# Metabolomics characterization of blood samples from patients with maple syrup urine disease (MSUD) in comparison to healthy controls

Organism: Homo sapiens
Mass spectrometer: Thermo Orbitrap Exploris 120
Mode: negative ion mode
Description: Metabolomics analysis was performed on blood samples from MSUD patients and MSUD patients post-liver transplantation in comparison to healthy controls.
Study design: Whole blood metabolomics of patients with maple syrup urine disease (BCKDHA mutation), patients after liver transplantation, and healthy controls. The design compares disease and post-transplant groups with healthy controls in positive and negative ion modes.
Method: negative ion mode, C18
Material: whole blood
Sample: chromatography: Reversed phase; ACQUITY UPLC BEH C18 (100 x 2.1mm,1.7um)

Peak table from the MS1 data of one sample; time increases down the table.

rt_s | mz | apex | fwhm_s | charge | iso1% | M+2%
179 | 178.9771 | 9.3e5 | 61 | - | - | -
179 | 90.9872 | 6.2e5 | 1 | - | - | -
180 | 96.9685 | 2.1e6 | 3 | - | - | -
180 | 229.1554 | 4.5e5 | 4 | - | - | -
180 | 187.8729 | 5.9e5 | 65 | - | - | -
180 | 130.9827 | 1.1e6 | 11 | - | - | -
180 | 164.9265 | 7.4e5 | 86 | - | - | -
180 | 358.1981 | 3.2e5 | 3 | - | - | -
180 | 218.9340 | 2.9e5 | 27 | - | - | -
181 | 244.1300 | 9.7e5 | 5 | 1 | 12 | -
182 | 332.1461 | 3.1e5 | 5 | - | - | -
182 | 102.9557 | 1.4e6 | 3 | - | - | -
182 | 382.5499 | 1.2e6 | 19 | - | - | -
182 | 104.9528 | 5.7e5 | 20 | - | - | -
182 | 92.9269 | 1.4e6 | 5 | - | - | -
183 | 80.9738 | 1.4e6 | 5 | - | - | -
183 | 227.1397 | 4.9e5 | 8 | 1 | 13 | -
183 | 167.9363 | 3.1e5 | 15 | - | - | -
183 | 189.8700 | 4.3e5 | 57 | - | - | -
184 | 179.8410 | 4.9e5 | 82 | - | - | -
185 | 163.8966 | 4.9e5 | 43 | - | - | -
185 | 382.1000 | 2.1e6 | 3 | 1 | 13 | -
185 | 96.9685 | 2.0e6 | 4 | - | - | -
185 | 645.2838 | 3.2e5 | 3 | 1 | 20 | -
185 | 80.9738 | 1.5e6 | 2 | - | - | -
185 | 251.1035 | 3.0e5 | 4 | - | - | -
186 | 145.0497 | 5.3e5 | 6 | - | - | -
186 | 255.8220 | 2.4e6 | 79 | - | - | -
186 | 215.8680 | 1.5e6 | 66 | - | - | -
186 | 92.9269 | 1.5e6 | 2 | - | - | -
187 | 96.9685 | 2.1e6 | 1 | - | - | -
187 | 226.9656 | 7.0e5 | 52 | - | - | -
187 | 142.9144 | 5.1e5 | 19 | - | - | -
187 | 80.9738 | 1.6e6 | 3 | - | - | -
187 | 177.8440 | 4.7e5 | 69 | - | - | -
188 | 383.0514 | 4.0e5 | 14 | - | - | -
188 | 203.8438 | 3.3e5 | 51 | - | - | -
188 | 451.2072 | 3.2e5 | 3 | - | - | -
188 | 415.2306 | 2.9e6 | 3 | 1 | 19 | 3
188 | 209.8333 | 1.5e6 | 66 | - | - | -
188 | 272.9589 | 9.7e5 | 27 | - | - | -
188 | 259.8161 | 8.8e5 | 74 | - | - | -
188 | 278.1145 | 7.3e5 | 4 | - | - | -
188 | 96.9685 | 2.0e6 | 4 | - | - | -
188 | 102.9557 | 1.5e6 | 8 | - | - | -
188 | 130.8883 | 6.1e5 | 18 | - | - | -
188 | 254.8983 | 5.6e5 | 20 | - | - | -
188 | 122.9510 | 3.3e5 | 25 | - | - | -
188 | 130.9827 | 1.1e6 | 10 | - | - | -
188 | 120.9538 | 7.0e5 | 27 | - | - | -
188 | 90.9860 | 6.3e5 | 5 | - | - | -
188 | 112.9221 | 3.7e5 | 19 | - | - | -
188 | 342.1667 | 3.0e5 | 4 | - | - | -
188 | 298.1405 | 2.9e5 | 4 | - | - | -
188 | 279.9201 | 2.8e5 | 13 | - | - | -
189 | 140.9171 | 2.0e6 | 23 | - | - | -
189 | 262.9300 | 8.7e5 | 23 | 1 | 29 | -
189 | 216.9367 | 6.2e5 | 30 | - | - | -
189 | 155.9103 | 4.8e5 | 15 | - | - | -
189 | 152.9435 | 3.2e5 | 24 | - | - | -
189 | 80.9738 | 1.6e6 | 3 | - | - | -
189 | 128.8912 | 5.7e5 | 18 | - | - | -
189 | 165.9391 | 5.6e5 | 19 | - | - | -
189 | 182.9294 | 3.2e5 | 12 | - | - | -
189 | 169.8334 | 2.9e5 | 19 | - | - | -
189 | 150.9461 | 2.7e6 | 32 | - | - | -
189 | 110.9250 | 5.3e5 | 21 | 1 | 16 | -
189 | 139.9208 | 3.6e5 | 20 | - | - | -
189 | 114.9876 | 3.2e5 | 34 | - | - | -
189 | 149.9496 | 7.6e5 | 28 | - | - | -
189 | 274.9562 | 3.0e5 | 22 | - | - | -
190 | 175.9680 | 5.5e5 | 24 | - | - | -
190 | 360.1409 | 3.8e5 | 4 | - | - | -
190 | 138.9200 | 2.6e6 | 23 | - | - | -
190 | 92.9269 | 1.7e6 | 4 | - | - | -
190 | 171.0113 | 7.9e5 | 9 | - | - | -
190 | 252.9011 | 7.2e5 | 18 | - | - | -
190 | 264.9273 | 5.9e5 | 18 | 1 | 19 | -
190 | 257.8190 | 2.3e6 | 79 | - | - | -
190 | 336.1200 | 1.0e6 | 4 | 1 | 20 | -
190 | 221.0927 | 9.0e5 | 4 | 1 | 13 | -
190 | 157.9074 | 3.9e5 | 15 | - | - | -
191 | 102.9557 | 1.4e6 | 1 | - | - | -
191 | 747.3534 | 5.9e5 | 3 | 1 | 38 | -
191 | 151.9466 | 2.8e5 | 25 | - | - | -
191 | 163.8394 | 1.3e6 | 33 | - | - | -
191 | 170.8700 | 3.1e5 | 34 | - | - | -
192 | 92.9269 | 2.0e6 | 1 | - | - | -
192 | 229.1554 | 4.2e5 | 4 | - | - | -
192 | 165.8365 | 1.2e6 | 29 | - | - | -
192 | 116.0495 | 1.6e6 | 2 | - | - | -
192 | 102.9557 | 1.3e6 | 2 | - | - | -
192 | 335.1359 | 6.2e5 | 4 | 1 | 17 | -
192 | 317.0626 | 2.6e6 | 3 | 1 | 24 | 15
192 | 307.0340 | 1.7e6 | 4 | 1 | 23 | 50
193 | 297.0052 | 1.1e6 | 4 | 1 | 18 | 82
193 | 465.1177 | 8.9e5 | 3 | 1 | 42 | 45
193 | 89.0076 | 5.2e5 | 6 | - | - | -
193 | 277.0149 | 3.6e5 | 4 | - | - | -
193 | 429.1538 | 3.3e5 | 3 | - | - | -
193 | 331.9531 | 2.9e5 | 3 | - | - | -
193 | 287.0437 | 2.9e5 | 3 | - | - | -
193 | 116.0495 | 1.8e6 | 5 | - | - | -
193 | 271.0700 | 1.7e6 | 3 | 1 | 15 | -
193 | 261.0411 | 1.5e6 | 4 | 1 | 12 | 36
193 | 239.0590 | 7.0e5 | 3 | 1 | 13 | 34
193 | 142.0653 | 6.2e5 | 3 | - | - | -
193 | 249.0878 | 4.5e5 | 3 | - | - | -
193 | 365.9206 | 4.5e5 | 3 | - | - | -
193 | 475.1466 | 4.3e5 | 2 | 1 | 40 | -
193 | 407.1718 | 2.9e5 | 2 | - | - | -
193 | 363.9241 | 4.9e5 | 3 | - | - | -
193 | 167.8333 | 3.5e5 | 8 | - | - | -
193 | 356.1825 | 3.9e5 | 3 | - | - | -
193 | 168.8354 | 3.3e5 | 24 | - | - | -
194 | 198.0429 | 4.2e5 | 1 | - | - | -
194 | 96.9685 | 1.8e6 | 6 | - | - | -
194 | 460.0682 | 1.2e6 | 4 | 1 | 31 | 79
194 | 227.1034 | 1.2e6 | 4 | 1 | 14 | -
194 | 470.0965 | 6.3e5 | 3 | 1 | 28 | 34
194 | 259.0758 | 3.6e5 | 4 | - | - | -
194 | 199.0294 | 3.1e5 | 2 | - | - | -
195 | 146.9651 | 1.5e6 | 21 | - | - | -
195 | 331.0604 | 8.2e5 | 2 | - | - | -
195 | 367.0368 | 8.1e5 | 3 | - | - | -
195 | 373.1724 | 7.2e5 | 9 | - | - | -
195 | 235.1085 | 3.8e5 | 4 | - | - | -
195 | 283.0102 | 3.8e5 | 5 | - | - | -
195 | 369.0336 | 3.3e5 | 4 | - | - | -
195 | 132.9225 | 3.3e5 | 16 | - | - | -
195 | 402.1221 | 3.0e5 | 3 | - | - | -
195 | 111.0189 | 1.4e6 | 70 | - | - | -
195 | 199.9795 | 4.9e5 | 4 | - | - | -
195 | 327.8987 | 4.1e5 | 6 | - | - | -
195 | 187.0604 | 3.4e5 | 3 | - | - | -
195 | 319.0964 | 3.0e5 | 4 | - | - | -
195 | 80.9738 | 1.7e6 | 8 | - | - | -
195 | 238.0031 | 4.1e5 | 4 | - | - | -
196 | 234.0090 | 3.2e6 | 4 | 1 | 11 | 70
196 | 162.0552 | 3.1e6 | 4 | 1 | 11 | -
196 | 115.9197 | 1.7e6 | 14 | - | - | -
196 | 421.0510 | 8.7e5 | 3 | 1 | 18 | -
196 | 397.0722 | 8.4e5 | 3 | 1 | 21 | 63
196 | 280.9550 | 5.2e5 | 5 | - | - | -
196 | 469.0407 | 4.9e5 | 4 | 1 | 31 | -
196 | 200.0168 | 4.1e5 | 2 | - | - | -
196 | 259.9853 | 3.8e5 | 5 | - | - | -
196 | 488.9663 | 3.3e5 | 4 | - | - | -
196 | 125.0154 | 2.9e5 | 3 | - | - | -
196 | 457.0151 | 3.6e6 | 4 | 1 | 32 | 40
196 | 455.0181 | 3.1e6 | 4 | 1 | 32 | -
196 | 465.0467 | 2.6e6 | 4 | 1 | 33 | 81
196 | 244.0379 | 1.8e6 | 4 | 1 | 13 | 39
196 | 323.9052 | 1.5e6 | 5 | 1 | 11 | 91
196 | 362.8680 | 1.4e6 | 10 | - | - | -
196 | 226.0307 | 1.2e6 | 4 | - | - | -
196 | 618.0812 | 1.1e6 | 3 | 1 | 39 | 109
196 | 122.8931 | 9.9e5 | 64 | - | - | -
196 | 199.0296 | 6.8e5 | 2 | - | - | -
196 | 302.1354 | 5.5e5 | 3 | - | - | -
196 | 253.0498 | 5.3e5 | 4 | - | - | -
196 | 525.0024 | 3.8e5 | 6 | - | - | -
196 | 317.9614 | 3.8e5 | 7 | - | - | -
196 | 364.8648 | 3.5e5 | 10 | - | - | -
196 | 100.9326 | 3.5e5 | 18 | - | - | -
196 | 526.9999 | 3.2e5 | 2 | - | - | -
196 | 359.8771 | 3.1e5 | 8 | - | - | -
196 | 90.9993 | 3.1e5 | 9 | - | - | -
196 | 172.8295 | 2.9e5 | 16 | - | - | -
196 | 255.9912 | 2.8e6 | 6 | 1 | 12 | 71
196 | 314.0100 | 1.8e6 | 11 | 1 | 19 | -
196 | 326.9033 | 1.3e6 | 7 | - | - | -
196 | 419.0541 | 1.3e6 | 3 | - | - | -
196 | 279.0388 | 1.0e6 | 12 | - | - | -
196 | 622.0757 | 5.0e5 | 3 | 1 | 50 | -
196 | 135.8938 | 4.9e5 | 9 | - | - | -
196 | 327.9904 | 4.6e5 | 7 | - | - | -
196 | 228.0277 | 4.0e5 | 4 | - | - | -
196 | 265.1194 | 4.0e5 | 4 | - | - | -
196 | 490.9649 | 3.3e5 | 4 | - | - | -
197 | 136.8907 | 1.3e6 | 16 | - | - | -
197 | 148.0429 | 1.1e6 | 5 | - | - | -
197 | 142.0500 | 1.0e6 | 5 | - | - | -
197 | 346.1616 | 8.5e5 | 9 | - | - | -
197 | 328.1875 | 4.0e5 | 3 | - | - | -
197 | 489.9667 | 3.1e5 | 3 | - | - | -
197 | 96.9590 | 3.1e6 | 6 | - | - | -
197 | 200.0381 | 7.8e5 | 3 | - | - | -
197 | 248.0127 | 4.7e5 | 4 | - | - | -
197 | 318.9741 | 4.4e5 | 13 | - | - | -
197 | 329.0030 | 3.7e5 | 9 | - | - | -
197 | 523.0052 | 3.6e5 | 4 | - | - | -
197 | 301.9841 | 3.1e6 | 15 | - | - | -
197 | 360.8710 | 3.0e6 | 9 | - | - | -
197 | 358.8740 | 2.6e6 | 10 | - | - | -
197 | 119.9460 | 1.6e6 | 80 | - | - | -
197 | 328.9004 | 1.2e6 | 8 | 1 | 12 | 37
197 | 322.8974 | 4.9e5 | 7 | - | - | -
197 | 324.8943 | 3.5e5 | 7 | - | - | -
197 | 281.0357 | 3.4e5 | 11 | - | - | -
